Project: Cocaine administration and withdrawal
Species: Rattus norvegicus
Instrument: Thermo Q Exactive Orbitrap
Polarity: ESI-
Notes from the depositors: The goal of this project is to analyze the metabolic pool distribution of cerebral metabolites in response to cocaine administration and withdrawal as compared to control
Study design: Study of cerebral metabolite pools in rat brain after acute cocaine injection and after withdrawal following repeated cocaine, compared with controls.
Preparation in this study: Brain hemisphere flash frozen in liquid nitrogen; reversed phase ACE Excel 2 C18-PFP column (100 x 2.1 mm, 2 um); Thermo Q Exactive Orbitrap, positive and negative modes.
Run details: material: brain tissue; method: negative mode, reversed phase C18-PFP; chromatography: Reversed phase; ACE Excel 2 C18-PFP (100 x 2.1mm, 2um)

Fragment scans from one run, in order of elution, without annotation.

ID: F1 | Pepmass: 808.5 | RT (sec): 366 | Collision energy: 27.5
"M/Z","I"
"758.7","9"
"687.7","5"
"646.6","100"
"365.4","4"

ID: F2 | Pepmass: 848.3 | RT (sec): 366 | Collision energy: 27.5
"M/Z","I"
"828.6","7"
"811.6","5"
"810.6","26"
"809.6","6"
"808.6","5"
"798.7","24"
"797.7","100"
"787.6","9"
"786.6","30"
"785.7","8"
"726.5","12"
"700.5","92"
"685.4","5"
"662.5","8"

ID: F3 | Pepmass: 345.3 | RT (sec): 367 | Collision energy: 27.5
"M/Z","I"
"331.3","4"
"314.3","13"
"313.3","100"

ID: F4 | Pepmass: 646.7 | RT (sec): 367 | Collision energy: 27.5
"M/Z","I"
"628.6","18"
"627.6","27"
"617.7","36"
"616.7","96"
"615.8","28"
"614.6","41"
"406.4","25"
"392.5","22"
"391.4","29"
"390.5","100"
"366.5","23"
"365.5","59"
"364.5","39"
"263.2","26"

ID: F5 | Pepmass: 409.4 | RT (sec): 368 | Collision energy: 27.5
"M/Z","I"
"392.4","5"
"391.3","15"
"352.3","4"
"349.3","4"
"336.3","20"
"335.3","100"

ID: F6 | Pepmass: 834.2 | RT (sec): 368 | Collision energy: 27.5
"M/Z","I"
"772.7","18"
"744.7","9"
"743.7","34"
"742.5","100"
"713.6","31"
"712.6","12"
"711.5","12"
"702.7","9"
"701.7","32"
"700.7","90"
"699.6","17"
"687.6","10"
"474.5","14"
"392.5","19"

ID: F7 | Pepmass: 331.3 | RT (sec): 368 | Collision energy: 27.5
"M/Z","I"
"331.3","5"
"314.3","23"
"313.3","100"

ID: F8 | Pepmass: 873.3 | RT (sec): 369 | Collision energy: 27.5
"M/Z","I"
"811.7","3"
"752.7","4"
"741.7","100"
"726.6","24"

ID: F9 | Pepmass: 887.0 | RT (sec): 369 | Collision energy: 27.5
"M/Z","I"
"827.5","7"
"826.6","27"
"825.6","25"
"824.5","93"
"823.5","100"
"809.6","10"
"808.8","9"
"766.5","10"
"765.6","59"
"764.5","48"
"739.5","30"
"738.6","52"
"581.5","8"
"419.3","7"

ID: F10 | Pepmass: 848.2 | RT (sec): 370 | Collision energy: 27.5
"M/Z","I"
"828.6","10"
"810.4","18"
"808.5","12"
"798.6","9"
"797.7","50"
"787.7","9"
"786.6","37"
"785.7","15"
"726.5","15"
"700.6","100"
"685.5","10"
"663.6","9"
"662.8","12"
"488.3","9"

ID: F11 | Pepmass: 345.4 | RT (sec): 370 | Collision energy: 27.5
"M/Z","I"
"331.3","5"
"314.3","21"
"313.3","100"

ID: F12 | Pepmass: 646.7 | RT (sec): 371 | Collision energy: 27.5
"M/Z","I"
"628.6","18"
"627.5","27"
"617.7","40"
"616.7","67"
"616.1","38"
"614.7","38"
"406.4","18"
"392.4","17"
"391.5","23"
"390.4","100"
"366.4","21"
"365.4","54"
"364.4","35"
"263.2","23"
